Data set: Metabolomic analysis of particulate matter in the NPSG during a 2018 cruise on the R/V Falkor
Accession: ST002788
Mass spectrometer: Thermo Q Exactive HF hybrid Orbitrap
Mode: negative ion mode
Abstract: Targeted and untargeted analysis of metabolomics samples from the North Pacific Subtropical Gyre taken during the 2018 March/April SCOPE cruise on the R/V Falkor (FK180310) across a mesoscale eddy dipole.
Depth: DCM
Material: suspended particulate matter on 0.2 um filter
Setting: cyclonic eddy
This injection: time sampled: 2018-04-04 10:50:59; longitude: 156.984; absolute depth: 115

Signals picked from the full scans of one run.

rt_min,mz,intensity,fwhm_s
1.74,60.947,3.1e5,72
1.74,199.134,2.1e5,19
1.74,231.124,1.3e5,20
1.74,373.250,1.3e5,9
1.74,123.044,9.7e4,9
1.77,81.045,3.8e5,5
1.77,61.027,2.6e5,50
1.77,183.102,1.9e5,10
1.77,185.118,1.6e5,34
1.77,363.167,1.5e5,38
1.77,166.050,1.4e5,18
1.80,114.935,5.5e5,5
1.80,375.203,2.1e5,30
1.80,336.328,1.6e5,40
1.80,239.140,1.2e5,31
1.82,242.176,4.1e5,7
1.82,155.071,2.4e5,53
1.82,61.009,2.1e5,32
1.82,285.135,1.5e5,28
1.82,260.122,1.4e5,13
1.83,345.156,1.6e5,32
1.83,124.998,1.6e5,46
1.83,197.082,1.2e5,6
1.83,255.124,1.2e5,10
1.83,405.213,1.1e5,19
1.85,115.003,1.1e5,7
1.86,129.091,4.6e5,19
1.86,225.113,1.5e5,22
1.86,200.173,1.5e5,6
1.86,167.071,1.4e5,19
1.86,227.387,1.4e5,7
1.86,151.039,1.1e5,18
1.88,229.108,2.3e5,33
1.88,158.008,1.2e5,20
1.88,440.861,1.1e5,18
1.91,60.870,5.7e5,12
1.91,114.935,5.7e5,6
1.91,100.039,1.8e5,34
1.91,64.000,1.2e5,9
1.91,163.076,1.1e5,11
1.93,207.012,1.4e5,9
1.93,349.187,1.4e5,15
1.93,383.096,9.6e4,6
1.94,189.113,1.6e5,16
1.94,96.987,9.0e4,5
1.96,176.843,3.3e5,7
1.96,178.842,2.7e5,6
1.96,144.056,2.6e5,10
1.96,158.911,2.5e5,5
1.96,180.840,2.1e5,5
1.96,161.046,1.6e5,9
1.96,153.091,1.5e5,9
1.96,89.023,1.4e5,14
1.96,77.968,1.1e5,6
1.97,160.911,2.1e5,6
1.97,213.113,2.0e5,18
1.97,125.060,1.7e5,49
1.97,112.985,1.3e5,13
1.97,121.040,1.0e5,11
1.99,60.869,4.4e5,6
1.99,171.102,4.2e5,18
1.99,200.173,1.5e5,9
2.00,82.029,5.1e5,6
2.00,65.013,4.8e5,12
2.00,68.013,4.1e5,6
2.00,99.019,2.1e5,10
2.00,166.050,1.1e5,7
2.00,164.046,1.0e5,8
2.02,87.008,6.3e5,246
2.02,105.045,4.6e5,6
2.02,148.051,3.9e5,11
2.02,150.066,3.6e5,11
2.02,186.078,3.2e5,16
2.02,219.175,3.0e5,33
2.02,133.051,2.8e5,14
2.02,107.024,2.7e5,5
2.02,124.051,2.6e5,14
2.02,95.024,2.4e5,6
2.02,183.102,2.3e5,7
2.02,111.044,1.8e5,39
2.02,108.019,1.8e5,5
2.02,331.140,1.6e5,51
2.02,122.060,1.4e5,40
2.02,111.019,1.4e5,21
2.02,123.044,1.4e5,16
2.02,202.073,1.1e5,7
2.02,393.213,1.1e5,8
2.03,185.081,6.1e5,22
2.03,114.935,6.0e5,36
2.03,120.056,5.8e5,6
2.03,243.124,5.0e5,106
2.03,130.040,4.9e5,6
2.03,131.035,4.7e5,7
2.03,118.040,4.6e5,4
2.03,157.051,4.1e5,11
2.03,187.097,4.0e5,43
2.03,162.067,2.8e5,9
2.03,227.092,1.9e5,10
2.03,183.066,1.7e5,21
2.03,127.075,1.5e5,21
2.03,299.150,1.5e5,34
2.03,255.197,1.5e5,4
2.03,165.077,1.4e5,9
2.03,389.182,1.2e5,5
2.03,260.122,1.1e5,16
2.03,160.051,1.1e5,5
2.03,71.013,1.1e5,7
2.05,219.124,5.9e5,6
2.05,201.077,5.6e5,5
2.05,291.145,5.0e5,20
2.05,237.124,4.7e5,16
2.05,335.172,4.4e5,11
2.05,275.114,4.2e5,23
2.05,217.108,4.1e5,16
2.05,157.086,3.4e5,9
2.05,243.087,2.7e5,7
2.05,199.097,2.6e5,19
2.05,303.145,2.0e5,97
2.05,227.380,1.7e5,7
2.05,173.118,1.7e5,7
2.05,137.060,1.7e5,5
2.05,139.076,1.4e5,29
2.05,119.034,1.3e5,41
2.05,135.044,1.1e5,8
2.05,117.928,9.7e4,8
2.06,245.103,5.9e5,9
2.06,201.113,2.9e5,38
2.06,247.119,2.6e5,11
2.06,136.076,2.3e5,32
2.06,261.135,2.2e5,27
2.06,169.086,2.2e5,16
2.06,275.150,2.2e5,16
2.06,60.975,1.9e5,4
2.06,235.082,1.7e5,140
2.06,74.024,1.4e5,13
2.06,180.033,1.4e5,8
2.06,255.088,1.1e5,4
2.08,60.869,5.2e5,5
2.08,273.098,3.0e5,51
2.08,173.082,2.6e5,8
2.08,305.125,2.1e5,31
2.08,363.167,1.7e5,12
2.08,301.129,1.6e5,38
2.08,60.980,1.4e5,7
2.09,143.070,4.3e5,28
2.09,235.119,3.5e5,53
2.09,165.019,2.3e5,16
2.09,205.108,1.7e5,19
2.09,132.983,1.3e5,21
2.09,346.872,1.2e5,11
2.09,199.061,1.2e5,8
2.11,113.060,2.3e5,62
2.11,217.072,1.8e5,35
2.11,319.140,1.3e5,23
2.11,290.133,1.3e5,20
2.12,97.065,4.0e5,39
2.12,101.023,2.3e5,30
2.12,243.160,1.5e5,19
2.12,249.098,1.5e5,13
2.12,96.969,1.0e5,18
2.12,125.899,1.0e5,8
2.14,61.036,2.7e5,126
2.14,96.056,1.8e5,9
2.14,99.019,1.6e5,6
2.14,206.075,1.4e5,19
2.14,141.055,1.3e5,10
2.15,156.942,1.9e5,45
2.15,150.055,1.1e5,20
2.15,134.960,9.8e4,5
2.17,191.092,1.9e5,77
2.17,185.045,9.7e4,7
2.18,387.203,1.2e5,10
2.18,239.140,1.1e5,16
2.18,137.060,1.0e5,7
2.20,124.998,8.9e4,9
2.22,307.140,2.6e5,37
2.22,75.993,2.4e5,25
2.22,166.050,1.3e5,44
2.22,207.012,9.7e4,9
2.23,127.039,3.7e5,152
2.23,178.839,1.2e5,10
2.25,68.013,6.8e5,5
2.25,136.051,5.9e5,4
2.25,148.051,5.4e5,9
2.25,65.997,4.8e5,4
2.25,150.066,4.0e5,9
2.25,122.035,3.8e5,4
2.25,110.035,3.4e5,6
2.25,138.066,3.3e5,5
2.25,111.055,2.8e5,21
2.25,189.077,2.6e5,15
2.25,137.035,2.4e5,9
2.25,121.040,2.2e5,10
2.25,131.070,1.7e5,17
2.25,390.848,1.0e5,6
2.26,167.087,1.7e5,17
2.26,247.082,1.5e5,38
2.26,180.840,1.4e5,8
2.26,215.129,1.2e5,21
2.26,71.013,1.1e5,6
2.28,198.078,2.4e5,11
2.29,172.957,4.8e5,151
2.29,158.911,2.2e5,9
2.29,143.034,1.2e5,4
2.29,562.875,1.1e5,13
2.31,312.902,1.7e5,18
2.31,117.055,1.6e5,92
2.31,89.023,1.4e5,59
2.32,105.045,6.2e5,5
2.32,118.040,5.9e5,5
2.32,130.040,5.6e5,7
2.32,120.056,5.5e5,11
2.32,121.051,5.1e5,13
2.32,171.067,4.4e5,4
2.32,187.061,2.7e5,40
2.32,119.024,1.9e5,10
2.32,203.056,1.8e5,7
2.34,101.060,4.2e5,67
2.34,261.098,1.5e5,12
2.34,96.008,1.2e5,5
2.34,111.019,1.1e5,7
2.34,134.960,1.0e5,12
2.35,209.045,2.5e5,19
2.35,61.009,2.2e5,15
2.35,158.008,1.6e5,34
2.35,93.000,1.2e5,9
2.35,97.028,1.1e5,18
2.35,357.192,8.5e4,7
2.37,129.055,6.0e5,158
2.37,60.016,1.4e5,8
2.37,299.114,1.3e5,16
2.37,359.172,1.0e5,13
2.39,72.008,1.4e5,32
2.40,345.156,1.1e5,5
2.42,405.214,1.6e5,14
2.42,365.182,1.0e5,7
2.45,60.870,4.8e5,10
2.45,199.134,1.5e5,19
2.45,290.133,1.2e5,25
2.46,257.140,1.6e5,14
2.46,77.968,1.0e5,7
2.48,61.002,6.1e5,7
2.49,114.019,2.1e5,11
2.49,60.974,1.7e5,17
2.49,334.897,1.7e5,68
2.49,185.118,1.5e5,7
2.49,389.182,1.1e5,5
2.51,136.051,3.5e5,8
2.51,138.066,1.5e5,24
2.51,349.187,1.2e5,20
2.52,68.013,3.3e5,10
2.52,227.376,1.8e5,18
2.52,74.024,1.5e5,9
2.52,60.979,1.4e5,13
2.54,60.870,5.0e5,11
2.54,121.028,3.7e5,29
2.54,245.140,1.6e5,25
2.54,227.092,1.4e5,23
2.54,283.119,1.2e5,5
2.54,393.214,1.2e5,13
2.56,400.868,1.9e5,48
2.57,144.975,1.7e5,30
2.57,287.150,1.3e5,13
2.59,65.997,3.8e5,12
2.59,163.062,2.8e5,15
2.59,111.019,1.7e5,8
2.59,100.039,1.2e5,30
2.59,161.045,1.2e5,11
2.59,216.095,1.0e5,7
2.59,241.145,8.4e4,8
2.60,122.060,1.3e5,8
2.60,259.155,1.2e5,16
2.60,125.060,1.2e5,8
2.60,211.097,1.0e5,5
2.60,301.166,9.8e4,6
2.62,107.049,9.4e4,5
2.63,95.024,2.0e5,14
2.63,66.009,1.7e5,9
2.63,60.016,1.6e5,17
2.65,61.027,3.2e5,39
2.65,162.067,1.7e5,7
2.66,169.086,1.2e5,7
2.66,125.899,9.3e4,9
2.68,119.034,1.6e5,41
2.68,205.108,9.9e4,5
2.69,61.017,6.8e5,8
2.69,61.018,2.0e5,7
2.69,60.974,1.9e5,21
2.69,153.091,1.0e5,10
2.71,114.935,6.1e5,15
2.71,96.959,3.6e5,22
2.71,151.039,9.4e4,10
2.72,124.990,6.5e5,15
2.72,227.379,2.2e5,38
2.72,363.167,1.5e5,36
2.72,261.135,1.2e5,17
2.72,185.118,1.0e5,12
2.74,345.156,1.6e5,16
2.74,158.007,1.0e5,10
2.74,359.171,8.0e4,5
2.75,199.134,1.7e5,49
2.75,312.902,1.4e5,27
2.75,71.013,1.2e5,14
2.78,349.187,1.4e5,12
2.80,171.067,4.3e5,5
2.80,121.051,4.2e5,6
2.80,93.008,2.0e5,6
2.80,61.009,1.8e5,40
2.80,144.056,1.8e5,20
2.80,60.975,1.7e5,4
2.82,301.130,1.6e5,34
2.82,231.124,1.1e5,7
2.85,299.150,1.4e5,36
2.85,72.008,1.0e5,11
2.86,61.017,6.2e5,8
2.88,65.013,5.7e5,4
2.88,148.051,3.7e5,9
2.88,171.067,3.7e5,9
2.88,110.035,2.4e5,5
2.88,99.019,1.9e5,5
2.88,111.019,1.9e5,16
2.88,95.024,1.8e5,13
2.88,122.035,1.7e5,22
2.88,227.202,1.7e5,74
2.88,225.113,1.3e5,20
2.88,145.983,1.0e5,7
2.89,60.016,1.7e5,11
2.89,345.156,1.4e5,34
2.89,260.122,1.1e5,6
2.89,247.082,1.0e5,6
2.91,125.060,1.0e5,22
2.92,61.027,3.1e5,31
2.92,123.044,1.1e5,16
2.92,433.245,1.1e5,17
2.94,60.870,5.4e5,4
2.94,117.018,8.9e4,6
2.95,249.098,1.7e5,23
2.95,215.165,1.6e5,57
2.95,329.161,1.5e5,113
2.95,213.113,9.8e4,9
2.97,60.956,1.8e5,9
2.97,96.056,1.1e5,10
2.97,96.969,9.6e4,6
2.97,145.086,7.9e4,9
2.98,111.044,1.7e5,24
2.98,125.035,1.7e5,5
2.98,74.024,1.3e5,12
2.98,203.056,1.2e5,22
3.00,149.994,2.5e5,59
3.00,331.140,1.7e5,99
3.00,125.899,1.6e5,14
3.00,363.167,1.5e5,40
3.00,301.166,1.3e5,47
3.01,60.869,6.4e5,4
3.01,560.876,2.8e5,13
3.01,227.377,2.1e5,16
3.01,562.874,1.5e5,19
3.01,198.078,1.3e5,8
3.01,222.915,1.2e5,7
3.03,311.169,1.7e5,44
3.03,199.061,1.2e5,8
3.04,346.873,1.1e5,12
3.06,116.933,3.9e5,53
3.06,165.019,1.2e5,49
3.07,290.133,1.7e5,22
3.07,299.150,1.5e5,39
3.07,169.086,1.2e5,20
3.07,189.113,1.0e5,14
3.07,343.177,8.0e4,7
3.09,196.910,5.4e5,14
3.09,123.901,3.3e5,27
3.09,93.045,2.3e5,17
3.09,133.051,2.1e5,10
3.09,162.066,1.5e5,11
3.09,144.975,1.2e5,29
3.09,127.075,9.8e4,7
3.09,133.991,8.7e4,7
3.11,60.870,5.4e5,10
3.11,126.904,2.2e5,10
3.14,137.035,3.9e5,25
3.14,105.935,1.4e5,8
3.14,293.161,1.3e5,5
3.15,231.124,1.4e5,17
3.15,199.061,1.2e5,5
3.17,247.139,2.1e5,15
3.17,277.166,1.6e5,49
3.17,243.087,1.6e5,66
3.17,336.328,1.4e5,38
3.18,95.024,2.0e5,28
3.20,285.135,1.4e5,63
3.21,169.069,1.5e5,20
3.21,312.902,1.5e5,18
3.23,96.056,1.5e5,12
3.23,225.113,1.1e5,8
3.24,60.869,6.0e5,10
3.24,113.035,8.8e4,6
3.26,60.957,2.8e5,10
3.26,60.974,1.9e5,26
3.26,61.009,1.6e5,18
3.26,151.039,1.3e5,14
